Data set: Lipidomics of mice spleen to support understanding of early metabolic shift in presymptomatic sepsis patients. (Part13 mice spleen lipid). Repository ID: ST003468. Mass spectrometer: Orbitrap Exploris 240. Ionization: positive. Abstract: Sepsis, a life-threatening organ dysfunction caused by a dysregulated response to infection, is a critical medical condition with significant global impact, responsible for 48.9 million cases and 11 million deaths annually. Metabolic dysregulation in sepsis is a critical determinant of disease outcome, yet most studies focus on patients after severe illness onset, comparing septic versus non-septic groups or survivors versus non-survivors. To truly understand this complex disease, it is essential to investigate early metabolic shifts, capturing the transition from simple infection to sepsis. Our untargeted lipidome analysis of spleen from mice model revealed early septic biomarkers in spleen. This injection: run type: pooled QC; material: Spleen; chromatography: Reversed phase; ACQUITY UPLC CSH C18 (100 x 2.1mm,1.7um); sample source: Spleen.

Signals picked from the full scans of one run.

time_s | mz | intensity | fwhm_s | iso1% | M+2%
64 | 209.102 | 5.4e5 | 4 | - | -
64 | 415.109 | 4.3e5 | 3 | - | -
65 | 227.022 | 6.3e6 | 3 | - | -
65 | 202.078 | 6.2e6 | 5 | 11 | -
65 | 248.059 | 6.0e6 | 3 | - | -
65 | 406.138 | 3.5e6 | 3 | 24 | 17
65 | 207.032 | 3.3e6 | 5 | - | -
65 | 283.047 | 3.1e6 | 4 | 15 | -
65 | 226.042 | 3.0e6 | 4 | - | -
65 | 341.109 | 2.5e6 | 4 | 22 | -
65 | 322.078 | 2.4e6 | 5 | 27 | -
65 | 250.038 | 2.3e6 | 3 | - | -
65 | 227.040 | 2.3e6 | 3 | - | -
65 | 283.031 | 2.1e6 | 3 | - | -
65 | 203.086 | 1.9e6 | 4 | - | -
65 | 229.001 | 1.7e6 | 4 | - | -
65 | 393.105 | 1.3e6 | 5 | - | -
65 | 443.236 | 1.2e6 | 3 | - | -
65 | 249.058 | 8.7e5 | 4 | - | -
65 | 303.055 | 7.6e5 | 3 | - | -
65 | 449.186 | 6.5e5 | 5 | - | -
65 | 208.032 | 5.5e5 | 4 | - | -
65 | 209.030 | 4.8e5 | 3 | - | -
65 | 478.177 | 4.6e5 | 5 | - | -
65 | 672.767 | 4.4e5 | 10 | - | -
65 | 498.400 | 3.5e6 | 5 | 29 | -
65 | 570.356 | 2.7e6 | 4 | 35 | -
65 | 554.288 | 2.2e6 | 4 | - | -
65 | 420.154 | 1.1e6 | 4 | 31 | -
65 | 473.064 | 9.6e5 | 3 | - | -
65 | 229.019 | 7.5e5 | 4 | - | -
65 | 375.095 | 7.2e5 | 5 | - | -
65 | 776.573 | 6.5e5 | 6 | 76 | -
65 | 820.599 | 6.1e5 | 5 | - | -
65 | 209.012 | 5.6e5 | 3 | - | -
65 | 339.093 | 4.2e5 | 3 | - | -
66 | 448.342 | 2.4e6 | 4 | 29 | -
66 | 620.358 | 1.4e6 | 3 | 43 | -
66 | 403.248 | 7.1e5 | 4 | - | -
66 | 572.335 | 6.9e5 | 3 | - | -
